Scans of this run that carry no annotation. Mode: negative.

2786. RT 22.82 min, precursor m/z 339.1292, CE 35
strong (>30%): 207.0670
medium (5-30%): 161.0448

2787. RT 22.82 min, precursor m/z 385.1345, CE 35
strong (>30%): 340.3245 341.1960
medium (5-30%): 339.1978

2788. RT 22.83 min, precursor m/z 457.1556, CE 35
strong (>30%): 306.1799 412.1226 413.4882 414.1985 420.3478 423.2620 440.1275 448.6769
medium (5-30%): 312.2766 337.1390 340.2501 366.2787 383.8680 385.4319 401.9246

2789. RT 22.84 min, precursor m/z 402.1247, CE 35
strong (>30%): 254.2529 270.1067 356.1349 357.3719 358.2018 366.1149 371.1036 373.7820 383.8625
medium (5-30%): 197.9136 223.0683 247.0401 256.2194 272.2707 284.2616 310.0174 318.1426 340.0320

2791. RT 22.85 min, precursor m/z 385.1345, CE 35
strong (>30%): 339.1785

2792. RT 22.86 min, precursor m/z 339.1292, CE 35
strong (>30%): 207.0919
medium (5-30%): 161.0447

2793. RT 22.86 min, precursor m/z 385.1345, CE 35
strong (>30%): 340.3525 341.2605
medium (5-30%): 339.3513

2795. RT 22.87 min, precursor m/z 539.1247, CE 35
strong (>30%): 383.3157 521.2955
medium (5-30%): 193.0713 198.8940 270.9221 331.0402 349.2836 365.2634 404.1804 406.3892 408.1909 417.0038 421.2514 444.4548 494.5233 495.2310 503.1624 509.0602 519.1518
weak (<5%): 409.0445

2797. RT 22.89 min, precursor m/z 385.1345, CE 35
strong (>30%): 339.1700

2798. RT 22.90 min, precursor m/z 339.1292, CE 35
strong (>30%): 207.0885
medium (5-30%): 160.9530

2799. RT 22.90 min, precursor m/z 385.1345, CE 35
strong (>30%): 341.1774
medium (5-30%): 340.4404
weak (<5%): 339.2473

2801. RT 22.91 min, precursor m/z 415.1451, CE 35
strong (>30%): 369.2592
weak (<5%): 339.1965

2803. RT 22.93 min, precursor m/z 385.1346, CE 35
strong (>30%): 340.3027
medium (5-30%): 339.2788
weak (<5%): 298.1046

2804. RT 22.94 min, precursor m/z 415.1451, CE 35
strong (>30%): 369.1919

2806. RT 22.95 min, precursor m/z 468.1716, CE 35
strong (>30%): 339.2647 424.1466
medium (5-30%): 223.2615 320.9556 336.0108 337.2504 383.2141 422.3974 436.3806 450.0651 451.2951 458.7162
weak (<5%): 248.9786 408.3044 421.1466

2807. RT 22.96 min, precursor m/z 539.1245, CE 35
strong (>30%): 229.2185 315.2362 383.2864 397.0494 407.6940 446.9898 476.0740 495.2817
medium (5-30%): 375.8878 380.9578 391.0975 393.1755 403.4313 420.4562 454.7130 479.3637 492.7994 501.3251 519.3698

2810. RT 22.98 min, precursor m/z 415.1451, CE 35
strong (>30%): 369.2101

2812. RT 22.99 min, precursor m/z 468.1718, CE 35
strong (>30%): 339.3170
medium (5-30%): 232.0639 320.1524 345.0970 356.1084 383.3865 406.0984 421.0560 422.0316 424.0752 449.3414
weak (<5%): 224.0405 318.0298 374.2392 381.2550

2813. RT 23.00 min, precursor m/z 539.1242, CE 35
strong (>30%): 199.0171 383.2037 495.0748 521.3140 522.0554
medium (5-30%): 156.8004 180.9171 349.1991 378.0848 388.9341 408.1371 439.5296 451.3354 455.2316 458.7614 459.5316 492.8066 501.1812 503.2601

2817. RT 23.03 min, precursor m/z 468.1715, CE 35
strong (>30%): 339.2885 424.2084
medium (5-30%): 195.0479 275.2157 287.2001 350.1324 377.7660 383.0216 384.2451 409.0766 422.1968 449.8218
weak (<5%): 211.1127 223.2229 301.0382 363.1520 381.0917 400.2738

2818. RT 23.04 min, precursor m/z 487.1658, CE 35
strong (>30%): 144.9223 341.1637 441.3036 469.2445
medium (5-30%): 287.3134 325.2578 337.1980 339.2913 381.1466 443.3072 450.8750 468.4451
weak (<5%): 324.3214 356.7684 387.3410 407.2049

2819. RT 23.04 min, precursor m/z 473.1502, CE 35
strong (>30%): 383.3515 386.4406 427.0964 453.0953
medium (5-30%): 277.2751 282.2563 327.3095 340.3508 342.3701 343.1882 353.3760 361.2725 369.3257 375.2539 387.2036 389.0443 401.0664 410.4648 426.4522 438.2157 454.3605 455.3382
weak (<5%): 269.1584 356.1418 413.0858

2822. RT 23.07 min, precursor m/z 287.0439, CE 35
strong (>30%): 96.8786 241.0740
medium (5-30%): 180.9901

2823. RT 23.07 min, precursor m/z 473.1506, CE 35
strong (>30%): 427.1787 455.1284
medium (5-30%): 133.0061 269.3324 291.1629 293.3539 294.0938 325.9831 341.1987 354.4001 358.2925 367.1033 383.3075 386.9451 389.1352 401.3212 415.8238 422.9418 429.3023 453.2646

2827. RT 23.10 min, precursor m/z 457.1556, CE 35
strong (>30%): 287.8184 294.8525 327.0016 339.4061 340.1767 341.2199 352.8132 357.8293 361.0097 388.3324 393.0492 395.1349 408.8731 410.3495 411.2248 413.1917 421.0005 438.1284 439.2562
medium (5-30%): 270.1868 372.1869

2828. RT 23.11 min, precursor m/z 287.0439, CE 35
strong (>30%): 96.9406 241.0587
medium (5-30%): 180.9969

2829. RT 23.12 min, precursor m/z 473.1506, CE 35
strong (>30%): 342.0746 427.1825 428.1559 453.2196
medium (5-30%): 132.9028 148.8410 163.1577 179.8667 222.1920 243.1461 269.0067 289.1295 307.1126 338.1080 343.3092 365.2397 381.1928 383.3177 385.0982 386.2066 387.1820 409.0190 414.1172 428.8782 455.2762 456.2330
weak (<5%): 301.2509 339.3066 358.3926 401.1801 459.0251

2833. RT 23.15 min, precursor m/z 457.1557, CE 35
strong (>30%): 411.3890
medium (5-30%): 142.9123 210.9404 315.0012 339.1781 355.9692 367.3025 369.3409 377.2940 384.8474 409.1411 412.0132 412.7788 413.8383 421.3457 438.6972
weak (<5%): 226.0225 294.9658

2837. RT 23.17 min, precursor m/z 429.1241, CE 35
strong (>30%): 383.0872
medium (5-30%): 339.1551
weak (<5%): 411.0602

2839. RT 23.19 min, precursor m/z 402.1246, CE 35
strong (>30%): 357.4140 383.1657 384.2909
medium (5-30%): 186.9953 205.2057 230.0566 252.1458 270.2258 272.1844 283.8792 305.8743 314.1896 324.3809 355.9913 358.2563 368.3614 374.2141
weak (<5%): 290.9667

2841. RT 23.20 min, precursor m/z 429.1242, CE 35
strong (>30%): 383.1373
medium (5-30%): 339.0941 341.1739
weak (<5%): 267.2970 337.0126

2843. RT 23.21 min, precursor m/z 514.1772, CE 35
strong (>30%): 339.0955 344.8422 352.2751 452.4398 468.1644 470.1586
medium (5-30%): 340.0308 353.8563 395.3085 397.1189 401.4758 495.2009

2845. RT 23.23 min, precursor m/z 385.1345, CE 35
strong (>30%): 339.1779

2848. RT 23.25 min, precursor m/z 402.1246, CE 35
strong (>30%): 356.0661 358.0013 384.0759
medium (5-30%): 193.1885 273.1689 284.2921 308.8835 310.1385 317.3341 335.3497 366.1746 367.6664 371.1025 373.8162 383.4166
weak (<5%): 340.1889 384.8301

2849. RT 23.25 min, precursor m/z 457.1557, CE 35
strong (>30%): 205.8698 327.1396 329.1460 412.0011 415.1540 440.0961
medium (5-30%): 289.2803 293.0063 295.8458 300.3455 306.1082 333.3437 339.0192 340.2256 370.1577 414.2343 422.2693 449.1764

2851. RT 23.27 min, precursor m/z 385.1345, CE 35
strong (>30%): 339.1998

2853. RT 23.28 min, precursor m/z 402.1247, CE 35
strong (>30%): 272.0280 314.0983 356.1173 384.1795
medium (5-30%): 180.2069 239.9322 247.1356 269.8553 271.0357 273.0395 285.9469 287.2060 300.2607 305.8292 309.1509 340.3912 383.3476
weak (<5%): 283.9191 328.3030

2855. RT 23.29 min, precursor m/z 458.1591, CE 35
strong (>30%): 277.1322 295.6924 306.1393 329.1466 339.1865 357.2938 384.3043 412.1329 413.8081 420.3093
medium (5-30%): 281.2560 309.2234 316.0648 326.6993 327.3107 331.9270 402.9305 410.3304 441.0403

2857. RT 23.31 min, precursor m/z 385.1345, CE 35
strong (>30%): 339.1922

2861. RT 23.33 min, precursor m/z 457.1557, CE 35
strong (>30%): 384.1429 396.1682 411.9825 419.8315 421.7615 440.0689
medium (5-30%): 278.2046 293.2660 295.0276 297.2174 306.3474 363.3416 370.2025 394.4445 414.2410 428.2062 438.1670

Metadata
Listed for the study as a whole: Petroselinum crispum, blank sample
Acquired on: LTQ-FT (Thermo Fisher Scientific)
Run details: cultivar: Paramount; organism: Petroselinum crispum; treatment: cultivation shelf grown; tissue: root
Dataset: LC-MS analysis of parsley
Accession: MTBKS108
